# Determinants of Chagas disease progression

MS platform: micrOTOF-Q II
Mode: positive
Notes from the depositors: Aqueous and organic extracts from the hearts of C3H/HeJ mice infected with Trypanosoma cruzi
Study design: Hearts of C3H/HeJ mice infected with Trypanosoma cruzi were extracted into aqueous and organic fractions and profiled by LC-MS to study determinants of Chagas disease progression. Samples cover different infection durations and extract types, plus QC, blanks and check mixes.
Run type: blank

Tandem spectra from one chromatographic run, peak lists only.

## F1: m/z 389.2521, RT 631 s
m/z (Th) & abundance \\
233.319 & 38 \\
287.435 & 19 \\
329.528 & 13 \\
341.559 & 17 \\
387.647 & 100 \\

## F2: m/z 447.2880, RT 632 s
m/z (Th) & abundance \\
403.652 & 5 \\
444.776 & 4 \\
445.750 & 100 \\

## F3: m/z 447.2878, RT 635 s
m/z (Th) & abundance \\
399.651 & 2 \\
444.771 & 3 \\
444.870 & 6 \\
445.745 & 100 \\

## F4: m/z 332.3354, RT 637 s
m/z (Th) & abundance \\
91.159 & 33 \\
240.513 & 100 \\
241.514 & 21 \\
261.388 & 12 \\
329.519 & 18 \\
330.528 & 8 \\

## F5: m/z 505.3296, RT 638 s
m/z (Th) & abundance \\
457.754 & 54 \\
458.747 & 44 \\
502.818 & 100 \\
503.556 & 43 \\

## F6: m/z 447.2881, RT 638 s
m/z (Th) & abundance \\
444.889 & 4 \\
445.736 & 100 \\

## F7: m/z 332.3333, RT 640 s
m/z (Th) & abundance \\
91.160 & 18 \\
92.166 & 8 \\
240.515 & 100 \\
241.517 & 20 \\
248.382 & 7 \\
329.520 & 9 \\
330.653 & 5 \\

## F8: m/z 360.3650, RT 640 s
m/z (Th) & abundance \\
91.160 & 47 \\
169.237 & 9 \\
255.406 & 6 \\
268.574 & 100 \\
269.576 & 21 \\
313.512 & 21 \\
314.516 & 5 \\
357.610 & 24 \\
358.585 & 6 \\

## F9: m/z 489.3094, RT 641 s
m/z (Th) & abundance \\
429.695 & 60 \\
431.682 & 38 \\
485.864 & 43 \\
486.778 & 100 \\
486.992 & 37 \\
487.278 & 44 \\

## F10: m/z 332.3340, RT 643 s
m/z (Th) & abundance \\
91.158 & 35 \\
240.514 & 100 \\
241.517 & 18 \\
273.425 & 5 \\
329.529 & 14 \\

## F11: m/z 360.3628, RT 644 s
m/z (Th) & abundance \\
91.163 & 20 \\
92.163 & 5 \\
230.424 & 7 \\
255.419 & 10 \\
257.449 & 5 \\
268.573 & 100 \\
269.575 & 17 \\
313.513 & 20 \\
314.530 & 8 \\
315.505 & 5 \\
339.579 & 5 \\
357.620 & 12 \\
358.623 & 7 \\

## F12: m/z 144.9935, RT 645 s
m/z (Th) & abundance \\
104.073 & 17 \\
106.075 & 5 \\
122.100 & 100 \\
123.107 & 7 \\
124.101 & 28 \\
132.105 & 43 \\
134.104 & 28 \\

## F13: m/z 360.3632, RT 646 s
m/z (Th) & abundance \\
91.163 & 25 \\
268.572 & 100 \\
269.576 & 13 \\
271.424 & 6 \\
273.398 & 5 \\
313.510 & 12 \\
314.513 & 6 \\
357.594 & 14 \\

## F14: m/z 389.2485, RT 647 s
m/z (Th) & abundance \\
287.446 & 27 \\
296.627 & 14 \\
386.692 & 15 \\
387.637 & 100 \\

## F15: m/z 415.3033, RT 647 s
m/z (Th) & abundance \\
173.344 & 28 \\
249.325 & 57 \\
277.412 & 22 \\
313.514 & 37 \\
329.528 & 18 \\
357.586 & 39 \\
371.607 & 100 \\
413.706 & 54 \\

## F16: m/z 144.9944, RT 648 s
m/z (Th) & abundance \\
104.073 & 21 \\
106.074 & 10 \\
122.101 & 100 \\
124.102 & 32 \\
132.105 & 34 \\
134.108 & 11 \\

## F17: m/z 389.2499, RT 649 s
m/z (Th) & abundance \\
313.518 & 11 \\
341.533 & 15 \\
386.690 & 20 \\
387.644 & 100 \\

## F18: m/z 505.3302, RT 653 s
m/z (Th) & abundance \\
413.670 & 100 \\
459.787 & 92 \\
463.844 & 92 \\
479.688 & 73 \\
502.280 & 100 \\
502.835 & 73 \\

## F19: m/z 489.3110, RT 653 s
m/z (Th) & abundance \\
429.698 & 27 \\
486.787 & 53 \\
487.284 & 25 \\
487.791 & 100 \\
489.312 & 22 \\

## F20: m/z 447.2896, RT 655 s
m/z (Th) & abundance \\
443.778 & 4 \\
444.755 & 3 \\
445.741 & 100 \\

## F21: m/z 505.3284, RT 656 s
m/z (Th) & abundance \\
437.686 & 53 \\
457.744 & 59 \\
501.747 & 73 \\
502.812 & 100 \\

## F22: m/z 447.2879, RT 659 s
m/z (Th) & abundance \\
404.767 & 4 \\
444.904 & 4 \\
445.742 & 100 \\

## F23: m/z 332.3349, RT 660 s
m/z (Th) & abundance \\
91.163 & 26 \\
92.161 & 23 \\
124.221 & 10 \\
240.516 & 100 \\
241.520 & 17 \\
261.414 & 6 \\
329.521 & 22 \\
330.491 & 8 \\
330.651 & 6 \\

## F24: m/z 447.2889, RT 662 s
m/z (Th) & abundance \\
444.778 & 5 \\
445.744 & 100 \\

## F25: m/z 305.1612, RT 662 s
m/z (Th) & abundance \\
212.455 & 89 \\
213.458 & 22 \\
303.479 & 100 \\

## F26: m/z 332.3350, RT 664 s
m/z (Th) & abundance \\
91.159 & 58 \\
240.514 & 100 \\
241.514 & 39 \\
329.524 & 11 \\
330.530 & 11 \\

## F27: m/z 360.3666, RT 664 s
m/z (Th) & abundance \\
91.159 & 37 \\
255.426 & 5 \\
268.573 & 100 \\
269.582 & 14 \\
289.451 & 4 \\
313.514 & 14 \\
357.616 & 9 \\
358.637 & 6 \\

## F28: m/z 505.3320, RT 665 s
m/z (Th) & abundance \\
450.190 & 71 \\
457.732 & 78 \\
501.805 & 75 \\
502.921 & 56 \\
505.338 & 100 \\

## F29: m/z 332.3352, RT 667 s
m/z (Th) & abundance \\
91.158 & 62 \\
240.512 & 100 \\
241.512 & 29 \\
329.514 & 7 \\

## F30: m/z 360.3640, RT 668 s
m/z (Th) & abundance \\
91.159 & 8 \\
255.410 & 8 \\
260.373 & 4 \\
268.570 & 100 \\
269.575 & 24 \\
313.508 & 18 \\
315.455 & 4 \\
357.602 & 9 \\
358.626 & 9 \\

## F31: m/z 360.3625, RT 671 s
m/z (Th) & abundance \\
91.159 & 28 \\
145.262 & 8 \\
268.569 & 100 \\
269.575 & 17 \\
313.513 & 24 \\
357.617 & 11 \\
358.600 & 6 \\

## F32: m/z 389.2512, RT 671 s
m/z (Th) & abundance \\
287.439 & 23 \\
315.506 & 16 \\
319.454 & 14 \\
331.542 & 22 \\
386.672 & 25 \\
387.640 & 100 \\

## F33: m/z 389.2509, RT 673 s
m/z (Th) & abundance \\
304.456 & 9 \\
317.489 & 9 \\
331.540 & 9 \\
341.562 & 8 \\
386.685 & 11 \\
387.633 & 100 \\

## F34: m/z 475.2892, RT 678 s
m/z (Th) & abundance \\
293.158 & 22 \\
307.143 & 17 \\
321.194 & 54 \\
337.202 & 19 \\
360.266 & 13 \\
371.323 & 31 \\
372.306 & 15 \\
429.357 & 100 \\
430.371 & 46 \\
472.450 & 17 \\
473.398 & 65 \\

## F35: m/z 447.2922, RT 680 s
m/z (Th) & abundance \\
277.162 & 48 \\
278.159 & 6 \\
279.163 & 5 \\
293.165 & 11 \\
294.164 & 3 \\
297.228 & 5 \\
307.377 & 4 \\
345.253 & 4 \\
371.300 & 3 \\
375.304 & 8 \\
399.305 & 4 \\
444.417 & 8 \\
444.537 & 5 \\
445.379 & 100 \\

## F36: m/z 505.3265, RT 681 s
m/z (Th) & abundance \\
287.202 & 4 \\
321.199 & 3 \\
335.184 & 2 \\
337.194 & 40 \\
338.202 & 9 \\
339.196 & 4 \\
345.272 & 2 \\
358.321 & 3 \\
365.229 & 3 \\
403.305 & 7 \\
422.303 & 2 \\
457.357 & 5 \\
461.372 & 2 \\
486.962 & 3 \\
502.418 & 2 \\
502.716 & 2 \\
503.156 & 3 \\
503.436 & 100 \\

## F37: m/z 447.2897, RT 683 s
m/z (Th) & abundance \\
402.699 & 3 \\
420.863 & 6 \\
443.727 & 3 \\
445.743 & 100 \\

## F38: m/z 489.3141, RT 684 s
m/z (Th) & abundance \\
417.684 & 33 \\
429.707 & 53 \\
486.772 & 100 \\
486.941 & 31 \\
487.284 & 46 \\
487.812 & 94 \\

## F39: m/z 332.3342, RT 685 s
m/z (Th) & abundance \\
91.158 & 28 \\
240.513 & 100 \\
241.512 & 19 \\
329.521 & 8 \\
330.525 & 9 \\

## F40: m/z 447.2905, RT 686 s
m/z (Th) & abundance \\
444.740 & 4 \\
445.746 & 100 \\

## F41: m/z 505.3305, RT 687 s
m/z (Th) & abundance \\
413.654 & 86 \\
415.111 & 74 \\
502.859 & 94 \\
503.311 & 100 \\

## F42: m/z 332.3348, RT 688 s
m/z (Th) & abundance \\
91.160 & 58 \\
240.513 & 100 \\
241.523 & 21 \\
329.519 & 11 \\
330.529 & 16 \\

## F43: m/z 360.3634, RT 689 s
m/z (Th) & abundance \\
91.161 & 16 \\
268.571 & 100 \\
269.577 & 27 \\
313.523 & 14 \\
357.615 & 11 \\

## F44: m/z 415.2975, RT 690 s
m/z (Th) & abundance \\
249.330 & 91 \\
313.506 & 28 \\
345.547 & 17 \\
371.604 & 87 \\
413.707 & 100 \\

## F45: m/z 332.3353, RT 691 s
m/z (Th) & abundance \\
91.161 & 18 \\
240.512 & 100 \\
241.518 & 24 \\
329.524 & 17 \\

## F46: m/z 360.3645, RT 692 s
m/z (Th) & abundance \\
91.161 & 25 \\
92.168 & 7 \\
255.413 & 4 \\
268.574 & 100 \\
269.579 & 15 \\
272.403 & 7 \\
303.479 & 4 \\
313.506 & 13 \\
314.522 & 4 \\
357.613 & 12 \\
358.627 & 7 \\

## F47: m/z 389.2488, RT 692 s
m/z (Th) & abundance \\
215.344 & 14 \\
233.321 & 9 \\
273.420 & 13 \\
386.667 & 9 \\
387.647 & 100 \\

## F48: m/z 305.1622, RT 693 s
m/z (Th) & abundance \\
212.454 & 28 \\
303.477 & 100 \\

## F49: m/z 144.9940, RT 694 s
m/z (Th) & abundance \\
104.074 & 27 \\
106.070 & 10 \\
122.099 & 100 \\
123.101 & 4 \\
124.099 & 27 \\
132.104 & 40 \\
134.106 & 12 \\

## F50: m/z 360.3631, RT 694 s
m/z (Th) & abundance \\
91.159 & 28 \\
92.166 & 8 \\
255.420 & 6 \\
268.570 & 100 \\
269.581 & 17 \\
271.428 & 5 \\
302.583 & 6 \\
313.513 & 23 \\
357.614 & 18 \\

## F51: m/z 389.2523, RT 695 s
m/z (Th) & abundance \\
215.358 & 12 \\
387.646 & 100 \\
